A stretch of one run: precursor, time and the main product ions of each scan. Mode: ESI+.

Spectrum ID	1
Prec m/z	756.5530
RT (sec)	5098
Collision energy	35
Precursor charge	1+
478.283 | 100;
615.417 | 55;
601.491 | 34;
738.320 | 31;
502.321 | 28;
657.583 | 28;
262.064 | 26;
476.548 | 19;
655.212 | 13;
689.827 | 12;
500.780 | 11;
518.435 | 10;
704.594 | 10;
496.437 | 8;
712.107 | 8;
579.554 | 7;
441.456 | 7
$$$$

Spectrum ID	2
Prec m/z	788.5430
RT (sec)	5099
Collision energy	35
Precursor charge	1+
604.562 | 100;
603.768 | 65;
692.010 | 4;
340.964 | 3
$$$$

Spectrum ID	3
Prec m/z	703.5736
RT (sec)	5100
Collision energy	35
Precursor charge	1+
685.574 | 100;
365.176 | 13;
364.417 | 9;
694.380 | 7;
405.495 | 5;
626.678 | 4;
643.195 | 4;
578.524 | 2
$$$$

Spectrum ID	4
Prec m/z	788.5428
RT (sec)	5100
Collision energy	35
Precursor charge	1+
604.521 | 100;
603.503 | 27
$$$$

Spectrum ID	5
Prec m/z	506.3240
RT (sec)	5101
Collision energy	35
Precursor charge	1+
338.362 | 100;
170.070 | 79;
489.270 | 77;
337.739 | 39;
462.517 | 23;
171.039 | 19;
488.516 | 17;
468.961 | 9;
335.316 | 8;
226.918 | 8;
245.014 | 5;
235.742 | 4;
269.197 | 3
$$$$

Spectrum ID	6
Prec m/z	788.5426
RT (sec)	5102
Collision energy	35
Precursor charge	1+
604.586 | 100;
603.612 | 75;
771.295 | 4;
527.338 | 3
$$$$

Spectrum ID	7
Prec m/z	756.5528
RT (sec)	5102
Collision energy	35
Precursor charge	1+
739.553 | 100;
500.241 | 60;
737.236 | 52;
698.398 | 50;
725.392 | 36;
459.372 | 35;
303.107 | 32;
714.194 | 31;
713.532 | 26;
592.259 | 23;
593.364 | 22;
501.166 | 21;
521.655 | 20;
641.395 | 20;
479.354 | 20;
616.298 | 13;
262.017 | 13;
689.505 | 13;
416.237 | 12;
627.183 | 12;
655.599 | 11;
496.432 | 8;
519.701 | 8;
613.341 | 8;
728.113 | 8
$$$$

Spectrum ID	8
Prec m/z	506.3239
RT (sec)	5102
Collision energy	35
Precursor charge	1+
338.279 | 100;
169.950 | 82;
489.351 | 58;
488.717 | 33;
171.029 | 20;
337.300 | 17;
498.378 | 9;
196.943 | 8;
227.017 | 7;
368.844 | 2;
490.142 | 2
$$$$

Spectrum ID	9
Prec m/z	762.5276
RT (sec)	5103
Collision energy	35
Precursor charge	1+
577.476 | 100;
623.516 | 5;
745.601 | 4;
726.265 | 4;
744.307 | 3
$$$$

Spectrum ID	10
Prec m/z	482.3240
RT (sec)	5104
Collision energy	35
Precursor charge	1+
464.459 | 100;
183.990 | 69
$$$$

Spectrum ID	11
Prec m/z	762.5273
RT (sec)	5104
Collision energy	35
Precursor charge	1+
577.579 | 100;
593.530 | 4;
500.178 | 3;
744.554 | 3;
698.602 | 3;
426.891 | 2;
668.814 | 2
$$$$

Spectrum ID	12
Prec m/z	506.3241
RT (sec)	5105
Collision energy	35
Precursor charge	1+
170.079 | 100;
489.323 | 37;
337.354 | 15;
400.335 | 12;
171.112 | 10;
488.704 | 6;
463.432 | 5;
474.725 | 4;
364.391 | 4;
478.021 | 4;
471.935 | 3;
455.291 | 3;
353.350 | 2;
227.234 | 2;
440.507 | 2
$$$$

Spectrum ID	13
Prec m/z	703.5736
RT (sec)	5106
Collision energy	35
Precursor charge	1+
685.467 | 100;
686.515 | 32;
364.222 | 8;
365.248 | 7;
626.766 | 5;
627.602 | 3;
475.396 | 2;
687.124 | 2;
479.316 | 2
$$$$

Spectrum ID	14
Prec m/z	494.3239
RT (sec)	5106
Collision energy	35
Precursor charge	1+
476.384 | 100;
184.102 | 20
$$$$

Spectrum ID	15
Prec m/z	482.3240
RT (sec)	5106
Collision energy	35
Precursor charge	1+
184.010 | 100;
464.326 | 78;
301.116 | 4;
283.315 | 3;
463.675 | 2
$$$$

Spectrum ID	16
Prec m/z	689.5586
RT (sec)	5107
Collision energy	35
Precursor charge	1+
671.498 | 100;
615.417 | 3
$$$$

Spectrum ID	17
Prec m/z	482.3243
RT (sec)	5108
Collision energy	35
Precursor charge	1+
184.037 | 100;
464.396 | 90
$$$$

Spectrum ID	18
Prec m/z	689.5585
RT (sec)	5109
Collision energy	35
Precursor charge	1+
671.436 | 100;
612.392 | 8;
436.387 | 6;
422.272 | 5;
427.022 | 5;
564.703 | 2;
654.699 | 2;
672.532 | 2
$$$$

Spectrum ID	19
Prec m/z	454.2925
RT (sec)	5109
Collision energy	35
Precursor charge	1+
436.175 | 100;
313.313 | 42;
393.172 | 4
$$$$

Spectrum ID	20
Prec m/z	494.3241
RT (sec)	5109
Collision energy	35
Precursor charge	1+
476.397 | 100;
184.098 | 18
$$$$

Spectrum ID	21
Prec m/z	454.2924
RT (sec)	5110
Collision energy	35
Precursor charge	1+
436.201 | 100;
313.294 | 44;
393.241 | 4
$$$$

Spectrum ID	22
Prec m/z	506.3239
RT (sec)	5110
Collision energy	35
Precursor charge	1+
169.970 | 100;
337.278 | 91;
488.361 | 55;
337.910 | 3
$$$$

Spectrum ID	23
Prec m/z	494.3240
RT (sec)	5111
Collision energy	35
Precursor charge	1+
477.438 | 100;
476.382 | 18;
183.958 | 12
$$$$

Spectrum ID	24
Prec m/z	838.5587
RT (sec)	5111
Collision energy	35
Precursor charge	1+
653.527 | 100;
622.583 | 5;
814.878 | 4;
265.308 | 3;
487.192 | 3;
821.212 | 3;
815.515 | 2;
751.591 | 2;
692.496 | 2;
473.405 | 2
$$$$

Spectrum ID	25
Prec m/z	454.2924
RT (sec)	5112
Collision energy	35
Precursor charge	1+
436.180 | 100;
313.418 | 47;
393.109 | 5
$$$$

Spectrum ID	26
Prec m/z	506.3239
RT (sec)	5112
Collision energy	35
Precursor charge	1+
169.967 | 100;
337.273 | 79;
488.479 | 40;
487.872 | 8;
450.847 | 3;
483.241 | 2
$$$$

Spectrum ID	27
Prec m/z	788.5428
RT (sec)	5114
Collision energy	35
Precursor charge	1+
603.656 | 100;
602.952 | 15;
601.691 | 3
$$$$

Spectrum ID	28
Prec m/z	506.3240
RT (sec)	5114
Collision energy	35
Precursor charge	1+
169.955 | 100;
337.374 | 88;
488.278 | 51;
475.838 | 2
$$$$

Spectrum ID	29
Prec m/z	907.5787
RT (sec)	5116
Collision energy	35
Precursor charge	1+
454.189 | 100;
436.171 | 24;
313.289 | 20;
393.138 | 3;
889.239 | 2
$$$$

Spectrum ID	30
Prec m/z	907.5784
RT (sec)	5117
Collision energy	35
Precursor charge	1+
454.178 | 100;
313.369 | 17;
436.189 | 12;
889.132 | 3;
393.198 | 2
$$$$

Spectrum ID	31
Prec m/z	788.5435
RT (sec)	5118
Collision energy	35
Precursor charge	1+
603.502 | 100;
661.725 | 5
$$$$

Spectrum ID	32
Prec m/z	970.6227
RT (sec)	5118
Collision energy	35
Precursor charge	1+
952.264 | 100;
894.063 | 79;
406.951 | 73;
471.060 | 62;
882.951 | 18;
425.696 | 16
$$$$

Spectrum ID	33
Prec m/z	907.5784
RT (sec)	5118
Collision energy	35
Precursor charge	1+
455.204 | 100;
454.169 | 96;
436.342 | 22;
313.295 | 17;
437.264 | 11;
664.988 | 10;
648.586 | 6;
327.978 | 5;
891.374 | 3;
314.322 | 3
$$$$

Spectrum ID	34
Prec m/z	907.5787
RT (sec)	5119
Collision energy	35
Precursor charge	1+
454.172 | 100;
436.156 | 14;
889.242 | 2
$$$$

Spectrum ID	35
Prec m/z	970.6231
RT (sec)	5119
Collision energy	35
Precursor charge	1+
608.671 | 100;
632.157 | 46;
848.038 | 40;
953.365 | 36;
759.880 | 35;
952.304 | 32;
279.040 | 18;
847.283 | 17
$$$$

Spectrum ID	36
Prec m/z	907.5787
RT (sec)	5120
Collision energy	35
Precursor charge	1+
454.159 | 100;
455.227 | 58;
436.252 | 18;
437.212 | 11;
314.338 | 6;
393.382 | 4;
890.424 | 4;
394.209 | 4;
891.687 | 3
$$$$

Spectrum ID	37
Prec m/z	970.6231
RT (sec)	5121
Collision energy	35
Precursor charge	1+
848.171 | 100;
909.423 | 81;
934.510 | 58;
824.104 | 39;
952.515 | 27;
616.407 | 26;
829.529 | 17;
710.721 | 10
$$$$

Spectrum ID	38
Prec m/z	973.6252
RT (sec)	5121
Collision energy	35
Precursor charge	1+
350.850 | 100;
851.572 | 54;
578.289 | 40;
520.299 | 36;
938.292 | 25;
437.204 | 25
$$$$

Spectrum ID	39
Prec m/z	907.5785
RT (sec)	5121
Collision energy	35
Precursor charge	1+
454.173 | 100;
455.356 | 29;
436.220 | 22;
313.344 | 18;
314.283 | 5;
437.226 | 4;
846.976 | 4;
889.553 | 2
$$$$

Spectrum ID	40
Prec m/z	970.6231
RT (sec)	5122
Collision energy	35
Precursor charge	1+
849.646 | 100;
953.610 | 67;
925.607 | 34;
531.554 | 25;
700.481 | 22;
910.101 | 18;
621.366 | 16;
461.771 | 13;
892.632 | 9
$$$$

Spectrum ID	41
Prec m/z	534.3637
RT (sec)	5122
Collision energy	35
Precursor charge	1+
499.304 | 100;
355.167 | 64;
516.627 | 25;
517.230 | 11;
337.249 | 5;
515.726 | 4;
263.194 | 3;
525.290 | 3;
282.182 | 2
$$$$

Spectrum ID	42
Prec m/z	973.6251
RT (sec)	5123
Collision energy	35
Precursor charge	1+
936.635 | 100;
955.562 | 79;
521.077 | 65;
850.933 | 38;
520.262 | 35;
851.766 | 26;
522.763 | 14
$$$$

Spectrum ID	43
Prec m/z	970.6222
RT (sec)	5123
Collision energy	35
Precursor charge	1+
622.351 | 100;
873.020 | 64
$$$$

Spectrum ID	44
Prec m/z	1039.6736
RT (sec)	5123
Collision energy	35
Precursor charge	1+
520.369 | 100;
502.456 | 28;
703.425 | 12;
534.384 | 5;
980.659 | 2
$$$$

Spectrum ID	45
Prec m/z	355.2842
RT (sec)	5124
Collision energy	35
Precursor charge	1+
337.276 | 100;
263.244 | 70;
245.188 | 38;
281.196 | 12;
265.308 | 8;
314.058 | 5;
319.351 | 4;
148.967 | 3;
179.199 | 3;
163.098 | 2;
207.028 | 2
$$$$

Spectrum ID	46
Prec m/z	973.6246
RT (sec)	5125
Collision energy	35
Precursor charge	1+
581.372 | 100;
502.248 | 55;
912.294 | 45;
417.259 | 39;
929.730 | 26;
955.877 | 25
$$$$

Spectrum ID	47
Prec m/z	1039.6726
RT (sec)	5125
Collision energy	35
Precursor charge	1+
520.344 | 100;
502.433 | 40;
703.466 | 15;
534.367 | 5;
980.477 | 3;
644.414 | 2
$$$$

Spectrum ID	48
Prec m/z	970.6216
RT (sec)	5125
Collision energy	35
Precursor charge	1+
498.932 | 100;
674.387 | 84;
668.679 | 74;
604.924 | 64;
294.689 | 38;
849.474 | 36;
910.507 | 31;
617.451 | 24;
892.544 | 21;
935.009 | 19;
454.551 | 19;
303.947 | 15
$$$$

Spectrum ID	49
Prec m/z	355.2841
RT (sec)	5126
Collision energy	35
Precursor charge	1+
263.161 | 100;
337.367 | 100;
245.171 | 40;
281.215 | 14;
265.318 | 13;
165.062 | 7;
319.357 | 5;
151.073 | 4;
179.122 | 4;
247.167 | 3;
299.189 | 3;
314.112 | 2;
189.092 | 2
$$$$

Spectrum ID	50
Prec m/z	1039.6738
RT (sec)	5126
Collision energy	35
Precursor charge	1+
520.304 | 100;
502.509 | 34;
703.355 | 15;
534.408 | 10;
980.494 | 4
$$$$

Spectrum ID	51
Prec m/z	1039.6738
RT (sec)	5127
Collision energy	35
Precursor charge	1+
520.320 | 100;
521.351 | 39;
502.410 | 30;
503.492 | 12;
703.309 | 11;
704.447 | 9;
534.306 | 6
$$$$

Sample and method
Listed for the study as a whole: food metagenome, blank sample
Instrument: LTQ-FT (Thermo Fisher Scientific)
Sample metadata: organism: food metagenome; food: Bread
Dataset: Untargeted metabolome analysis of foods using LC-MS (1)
